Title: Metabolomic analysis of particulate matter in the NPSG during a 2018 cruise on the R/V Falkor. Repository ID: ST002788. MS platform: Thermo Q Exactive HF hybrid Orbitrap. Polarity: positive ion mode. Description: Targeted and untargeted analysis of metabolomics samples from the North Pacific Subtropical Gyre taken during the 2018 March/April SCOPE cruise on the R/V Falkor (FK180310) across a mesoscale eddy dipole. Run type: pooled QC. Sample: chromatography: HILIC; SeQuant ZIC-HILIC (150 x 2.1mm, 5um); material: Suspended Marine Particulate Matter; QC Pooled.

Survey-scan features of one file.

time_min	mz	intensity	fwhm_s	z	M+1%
15.27	301.165	3.2e4	70	-	-
15.27	328.978	3.0e4	115	-	-
15.28	309.041	1.7e5	88	-	-
15.28	112.087	3.7e4	25	-	-
15.28	108.081	3.2e4	102	-	-
15.28	60.058	3.1e4	11	-	-
15.30	227.212	2.6e4	15	-	-
15.36	73.077	2.8e4	29	-	-
15.38	143.067	4.2e4	191	-	-
15.38	131.082	3.5e4	179	-	-
15.38	167.093	3.0e4	129	-	-
15.38	184.057	3.0e4	21	-	-
15.39	397.972	3.8e4	89	-	-
15.39	60.058	3.5e4	5	-	-
15.39	278.212	3.0e4	12	-	-
15.41	72.045	2.9e4	25	-	-
15.44	122.689	3.0e4	23	-	-
15.44	123.394	2.7e4	24	-	-
15.44	172.116	2.7e4	38	-	-
15.48	108.056	3.2e4	226	-	-
15.48	163.098	2.8e4	15	-	-
15.48	302.196	2.7e4	37	-	-
15.51	99.532	3.6e4	27	-	-
15.51	177.128	3.1e4	86	-	-
15.53	284.295	3.5e4	133	-	-
15.53	177.091	2.9e4	14	-	-
15.53	80.980	2.7e4	8	-	-
15.58	98.097	2.7e4	15	-	-
15.59	364.233	3.8e4	170	-	-
15.59	220.118	2.9e4	22	-	-
15.59	306.155	2.8e4	29	-	-
15.59	438.998	2.6e4	12	-	-
15.59	364.197	2.6e4	15	-	-
15.61	184.057	2.6e4	13	-	-
15.62	237.149	3.4e4	79	-	-
15.62	246.021	2.8e4	9	-	-
15.64	454.961	3.3e4	44	-	-
15.65	232.119	2.7e4	23	-	-
15.72	197.995	2.8e4	42	-	-
15.72	243.017	2.7e4	44	-	-
15.72	503.913	2.6e4	23	-	-
15.73	320.171	3.5e4	95	-	-
15.73	150.121	2.8e4	34	-	-
15.73	127.112	2.6e4	25	-	-
15.73	163.098	2.6e4	36	-	-
15.75	165.064	7.8e4	7	-	-
15.75	332.207	2.8e4	49	-	-
15.76	168.102	2.8e4	38	-	-
15.76	542.941	2.7e4	34	-	-
15.78	104.082	7.0e4	100	-	-
15.78	153.074	3.1e4	13	-	-
15.78	85.065	2.9e4	27	-	-
15.78	136.076	2.8e4	85	-	-
15.78	98.097	2.7e4	26	-	-
15.78	245.139	2.6e4	25	-	-
15.79	185.026	4.6e4	268	-	-
15.79	380.228	4.4e4	199	-	-
15.79	98.069	2.9e4	35	-	-
15.79	210.113	2.6e4	29	-	-
15.81	93.041	2.8e4	8	-	-
15.82	306.191	5.2e4	130	-	-
15.82	95.050	5.1e4	47	-	-
15.82	140.082	5.0e4	71	-	-
15.82	269.139	3.5e4	153	-	-
15.82	398.968	3.4e4	26	-	-
15.82	140.067	3.1e4	11	-	-
15.82	502.915	2.8e4	8	-	-
15.82	115.557	2.7e4	16	-	-
15.82	382.244	2.6e4	8	-	-
15.82	132.066	2.6e4	6	-	-
15.84	85.051	2.8e4	29	-	-
15.84	396.037	2.8e4	30	-	-
15.84	114.055	2.6e4	9	-	-
15.86	364.197	2.7e4	19	-	-
15.87	324.202	4.4e4	237	-	-
15.87	169.134	3.9e4	114	-	-
15.87	126.078	3.2e4	49	-	-
15.89	437.997	4.6e4	270	-	-
15.90	112.062	3.3e4	14	-	-
15.90	356.280	2.9e4	23	-	-
15.90	153.128	2.7e4	49	-	-
15.92	106.038	2.9e4	147	-	-
15.95	354.940	2.9e4	24	-	-
15.95	85.065	2.7e4	30	-	-
15.95	152.107	2.6e4	12	-	-
15.96	173.081	3.3e4	109	-	-
15.96	135.067	3.2e4	52	-	-
15.98	95.546	3.6e4	40	-	-
15.98	135.117	3.6e4	198	-	-
15.98	228.232	3.4e4	106	-	-
15.98	228.123	2.8e4	15	-	-
15.98	329.965	2.7e4	52	-	-
15.99	139.087	3.1e4	129	-	-
15.99	116.989	3.0e4	20	-	-
16.02	227.018	1.3e5	367	-	-
16.02	90.526	3.8e4	37	-	-
16.02	99.532	3.0e4	7	-	-
16.02	523.896	3.0e4	35	-	-
16.04	396.970	6.5e4	271	-	-
16.04	242.020	5.7e4	146	-	-
16.04	80.980	2.7e4	14	-	-
16.07	95.050	5.5e4	15	-	-
16.07	352.197	2.6e4	14	-	-
16.10	397.972	3.3e4	87	-	-
16.10	143.107	3.3e4	63	-	-
16.10	134.999	2.7e4	18	-	-
16.12	258.134	3.0e4	65	-	-
16.12	500.949	2.7e4	18	-	-
16.12	503.913	2.7e4	15	-	-
16.12	100.040	2.7e4	53	-	-
16.13	140.067	3.1e4	168	-	-
16.13	398.968	2.6e4	4	-	-
16.15	183.138	3.0e4	94	-	-
16.15	232.119	2.8e4	44	-	-
16.15	137.056	2.6e4	18	-	-
16.16	165.064	6.8e4	6	-	-
16.19	273.133	2.6e4	8	-	-
16.22	99.532	3.1e4	6	-	-
16.24	115.557	3.2e4	13	-	-
16.24	297.049	2.9e4	19	-	-
16.25	170.570	4.9e4	18	-	-
16.25	302.160	2.8e4	33	-	-
16.28	95.050	5.3e4	19	-	-
16.28	88.051	3.2e4	21	-	-
16.28	179.054	2.7e4	14	-	-
16.30	269.035	9.2e4	364	-	-
16.30	128.082	3.6e4	316	-	-
16.30	150.091	3.5e4	322	-	-
16.30	306.155	2.8e4	13	-	-
16.30	179.074	2.8e4	17	-	-
16.32	151.148	3.0e4	157	-	-
16.32	222.149	2.7e4	13	-	-
16.32	273.133	2.7e4	9	-	-
16.33	170.068	2.2e5	18	-	-
16.33	498.951	4.7e4	224	-	-
16.33	156.102	3.5e4	326	-	-
16.33	454.961	3.3e4	202	-	-
16.33	99.092	2.9e4	17	-	-
16.35	140.082	5.4e4	48	-	-
16.35	112.062	4.0e4	27	-	-
16.35	277.111	3.0e4	17	-	-
16.38	150.121	2.9e4	51	-	-
16.39	142.048	3.8e4	217	-	-
16.41	112.087	3.7e4	74	-	-
16.41	136.087	3.6e4	112	-	-
16.42	96.056	3.4e4	37	-	-
16.42	114.055	2.9e4	29	-	-
16.42	499.952	2.9e4	40	-	-
16.44	84.045	2.8e4	79	-	-
16.45	115.087	5.3e4	144	-	-
16.45	122.689	2.6e4	20	-	-
16.45	127.112	2.6e4	33	-	-
16.47	290.196	2.9e4	34	-	-
16.48	73.077	3.5e4	149	-	-
16.50	142.002	8.5e4	362	-	-
16.50	172.133	4.1e4	289	-	-
16.50	119.069	3.4e4	360	-	-
16.50	243.207	3.2e4	34	-	-
16.50	222.149	3.1e4	20	-	-
16.50	85.051	2.9e4	22	-	-
16.51	117.103	3.0e4	42	-	-
16.51	183.034	2.9e4	51	-	-
16.51	99.532	2.8e4	13	-	-
16.51	167.093	2.8e4	8	-	-
16.55	184.181	2.9e4	28	-	-
16.56	116.989	3.2e4	8	-	-
16.59	271.154	3.5e4	200	-	-
16.59	232.119	2.6e4	4	-	-
16.61	279.159	3.4e4	154	-	-
16.61	153.128	3.1e4	20	-	-
16.62	350.217	3.6e4	312	-	-
16.62	143.070	2.6e4	89	-	-
16.64	118.123	4.7e4	188	-	-
16.64	142.123	3.5e4	390	-	-
16.64	177.128	3.3e4	36	-	-
16.64	241.107	3.0e4	17	-	-
16.64	332.207	2.9e4	56	-	-
16.65	352.981	5.2e4	254	-	-
16.65	149.060	3.8e4	451	-	-
16.65	237.149	3.6e4	114	-	-
16.65	199.181	3.6e4	149	-	-
16.65	151.098	3.1e4	86	-	-
16.65	172.097	3.0e4	48	-	-
16.65	148.087	2.7e4	16	-	-
16.65	137.056	2.7e4	41	-	-
16.67	277.199	4.5e4	434	-	-
16.67	301.165	3.1e4	28	-	-
16.67	329.964	2.9e4	18	-	-
16.70	314.002	1.1e5	368	-	-
16.70	95.050	5.1e4	29	-	-
16.70	209.154	3.4e4	40	-	-
16.71	183.035	3.0e4	18	-	-
16.73	163.098	2.7e4	29	-	-
16.76	105.066	2.8e4	114	-	-
16.78	103.956	1.2e5	678	-	-
16.78	112.086	3.2e4	29	-	-
16.79	81.071	4.8e4	210	-	-
16.79	168.102	2.8e4	55	-	-
16.79	147.102	2.6e4	10	-	-
16.81	241.107	2.7e4	8	-	-
16.81	240.986	2.6e4	11	-	-
16.82	308.991	3.7e4	121	-	-
16.84	136.076	2.7e4	25	-	-
16.87	244.191	3.6e4	263	-	-
16.88	226.180	5.5e4	195	-	-
16.88	180.102	3.1e4	144	-	-
16.88	184.057	2.7e4	44	-	-
16.90	95.049	4.9e4	8	-	-
16.90	127.112	2.9e4	17	-	-
16.90	100.040	2.8e4	149	-	-
16.90	199.169	2.7e4	9	-	-
16.91	499.952	2.8e4	25	-	-
16.91	258.134	2.7e4	31	-	-
16.93	180.045	2.2e5	443	-	-
16.93	271.008	7.3e4	345	-	-
16.93	114.055	2.6e4	7	-	-
16.94	199.006	7.3e4	370	-	-
16.94	500.949	2.9e4	57	-	-
16.94	126.078	2.7e4	18	-	-
16.96	147.113	4.8e4	28	-	-
16.97	415.982	2.7e4	19	-	-
17.01	93.041	2.6e4	35	-	-
17.04	149.082	3.3e4	87	-	-
17.04	112.086	3.2e4	58	-	-
17.04	243.207	3.1e4	21	-	-
17.05	267.159	3.1e4	14	-	-
17.05	179.143	2.6e4	26	-	-
17.10	167.093	3.1e4	39	-	-
17.11	137.056	3.1e4	38	-	-
17.16	179.054	3.5e4	34	-	-
17.20	121.065	2.7e4	10	-	-
17.22	280.264	9.5e4	675	-	-
17.22	96.056	5.3e4	25	-	-
17.22	85.051	3.1e4	52	-	-
17.24	269.011	2.1e5	367	-	-
17.24	108.081	3.5e4	63	-	-
17.24	243.017	3.2e4	108	-	-
17.24	398.968	2.9e4	102	-	-
17.24	126.103	2.6e4	47	-	-
17.25	126.078	4.1e4	25	-	-
17.25	232.119	3.5e4	67	-	-
17.27	439.995	2.7e4	6	-	-
17.28	95.050	5.8e4	39	-	-
17.28	122.689	2.8e4	20	-	-
17.28	127.112	2.7e4	39	-	-
17.30	133.101	3.2e4	76	-	-
17.33	308.991	3.8e4	131	-	-
17.33	163.133	3.5e4	434	-	-
17.34	222.149	3.2e4	9	-	-
17.34	98.097	2.8e4	35	-	-
17.36	183.138	2.7e4	17	-	-
17.37	278.212	3.2e4	206	-	-
17.37	228.069	2.9e4	16	-	-
17.40	99.092	2.6e4	5	-	-
17.43	523.896	3.3e4	60	-	-
17.43	169.134	3.0e4	130	-	-
17.43	152.107	2.7e4	26	-	-
17.45	212.074	2.8e4	18	-	-
17.45	258.134	2.8e4	23	-	-
17.45	102.067	2.6e4	31	-	-
17.47	318.112	3.7e4	46	-	-
17.47	303.959	2.6e4	14	-	-
17.48	140.082	4.6e4	64	-	-
17.48	112.087	3.4e4	66	-	-
17.48	183.034	2.7e4	40	-	-
17.48	167.093	2.7e4	14	-	-
17.51	238.115	2.7e4	17	-	-
17.57	503.913	3.3e4	112	-	-
17.57	85.065	2.8e4	39	-	-
17.57	217.006	2.7e4	10	-	-
17.59	270.012	6.4e4	369	-	-
17.59	130.098	4.1e4	239	-	-
17.59	238.951	2.7e4	15	-	-
17.60	244.155	3.1e4	70	-	-
17.60	123.394	2.6e4	8	-	-
17.62	116.989	3.2e4	62	-	-
17.62	183.138	2.8e4	12	-	-
17.65	117.103	3.0e4	73	-	-
17.65	88.051	2.8e4	9	-	-
17.66	285.170	3.7e4	155	-	-
17.66	523.896	3.2e4	20	-	-
17.68	329.964	2.8e4	35	-	-
17.70	172.097	2.8e4	13	-	-
17.70	128.107	2.6e4	17	-	-
17.71	132.066	3.1e4	9	-	-
17.76	328.978	4.0e4	283	-	-
17.77	284.295	3.0e4	18	-	-
17.80	177.128	3.0e4	99	-	-
17.80	502.915	2.8e4	11	-	-
17.82	192.138	3.6e4	232	-	-
17.82	150.121	3.0e4	57	-	-
17.82	153.077	2.6e4	17	-	-
17.83	199.181	3.6e4	234	-	-
17.83	647.884	2.9e4	26	-	-
17.85	228.232	3.3e4	120	-	-
17.85	240.986	2.9e4	65	-	-
17.85	122.689	2.6e4	15	-	-
17.86	314.997	1.1e5	378	-	-
17.86	84.045	3.1e4	78	-	-
17.86	128.954	2.8e4	16	-	-
17.88	108.081	2.8e4	61	-	-
17.88	257.933	2.7e4	11	-	-
17.99	187.144	3.5e4	297	-	-
17.99	179.054	3.1e4	36	-	-
17.99	228.069	3.0e4	28	-	-
17.99	121.065	3.0e4	46	-	-
17.99	183.034	2.6e4	14	-	-
18.00	112.062	2.9e4	26	-	-
18.00	284.295	2.9e4	37	-	-
18.03	151.123	2.6e4	65	-	-
18.05	496.918	3.8e4	96	-	-
18.05	128.071	3.5e4	62	-	-
18.05	167.093	2.6e4	54	-	-
18.06	95.050	5.6e4	38	-	-
18.06	172.116	2.7e4	18	-	-
18.11	135.067	2.9e4	63	-	-
18.12	500.949	3.3e4	71	-	-
18.14	397.972	3.1e4	36	-	-
18.16	165.064	8.7e4	12	-	-
18.16	222.149	2.8e4	91	-	-
18.16	115.557	2.6e4	11	-	-
18.17	241.019	1.8e5	327	-	-
18.17	201.039	1.2e5	355	-	-
18.17	200.042	1.1e5	363	-	-
18.17	238.988	1.0e5	380	-	-
18.17	144.052	4.2e4	427	-	-
18.17	279.002	3.5e4	312	-	-
18.17	542.941	3.4e4	92	-	-
18.17	290.196	2.8e4	14	-	-
18.17	243.207	2.8e4	58	-	-
18.17	178.123	2.6e4	9	-	-
18.17	301.165	2.6e4	28	-	-
18.19	211.097	3.5e4	55	-	-
18.19	183.036	2.7e4	9	-	-
18.19	163.098	2.6e4	27	-	-
18.19	228.069	2.6e4	6	-	-
18.20	212.128	3.1e4	41	-	-
18.20	117.103	3.0e4	77	-	-
18.20	153.077	2.9e4	153	-	-
18.22	151.098	2.8e4	9	-	-
18.23	139.087	3.4e4	70	-	-
18.23	136.087	2.8e4	24	-	-
18.25	165.051	9.6e4	436	-	-
18.26	356.280	3.0e4	81	-	-
18.31	414.981	4.8e4	119	-	-
18.31	122.689	2.8e4	14	-	-
18.31	150.121	2.7e4	99	-	-
18.32	231.983	1.8e5	323	-	-
18.32	240.022	1.6e5	329	-	-
18.32	232.984	5.3e4	261	-	-
18.32	284.988	5.2e4	305	-	-
18.32	501.914	4.5e4	121	-	-
18.32	257.139	3.2e4	160	-	-
18.32	228.123	2.8e4	6	-	-
18.32	258.134	2.6e4	21	-	-
18.32	83.039	2.6e4	8	-	-
18.34	244.155	2.6e4	15	-	-
18.42	169.134	2.7e4	36	-	-
18.45	95.050	5.9e4	57	-	-
18.45	255.123	3.4e4	128	-	-
18.45	143.070	2.8e4	53	-	-
18.46	226.021	1.1e5	368	-	-
18.46	184.057	2.9e4	26	-	-
18.46	269.139	2.8e4	26	-	-
18.46	180.102	2.6e4	43	-	-
18.49	135.117	3.0e4	90	-	-
18.51	140.082	3.9e4	11	-	-
18.52	153.128	2.9e4	18	-	-
18.57	309.041	7.6e4	94	-	-
18.57	85.051	3.7e4	78	-	-
18.57	90.056	2.8e4	146	-	-
18.57	183.138	2.7e4	32	-	-
18.57	102.067	2.7e4	32	-	-
18.59	165.064	5.6e4	7	-	-
18.59	112.062	5.4e4	15	-	-
18.59	108.056	2.6e4	73	-	-
18.62	112.087	3.7e4	40	-	-
18.63	411.989	4.2e4	81	-	-
18.63	142.048	3.3e4	9	-	-
18.63	151.098	2.6e4	9	-	-
18.65	197.995	2.8e4	60	-	-
18.66	398.968	3.1e4	50	-	-
18.68	152.047	4.6e4	446	-	-
18.68	149.082	3.1e4	72	-	-
18.68	212.074	3.1e4	21	-	-
18.68	284.295	3.0e4	48	-	-
18.68	301.165	2.6e4	50	-	-
18.69	233.981	5.9e4	258	-	-
18.69	139.087	2.7e4	18	-	-
18.71	150.027	2.6e4	8	-	-
18.72	216.006	8.3e4	83	-	-
18.72	134.999	5.3e4	75	-	-
18.72	116.989	4.5e4	97	-	-
18.72	217.006	3.2e4	106	-	-
18.72	121.065	2.9e4	15	-	-
18.74	105.066	3.1e4	196	-	-
18.74	122.689	2.8e4	18	-	-
18.75	367.094	4.8e4	79	-	-
18.77	84.045	2.9e4	112	-	-
18.77	243.207	2.7e4	113	-	-
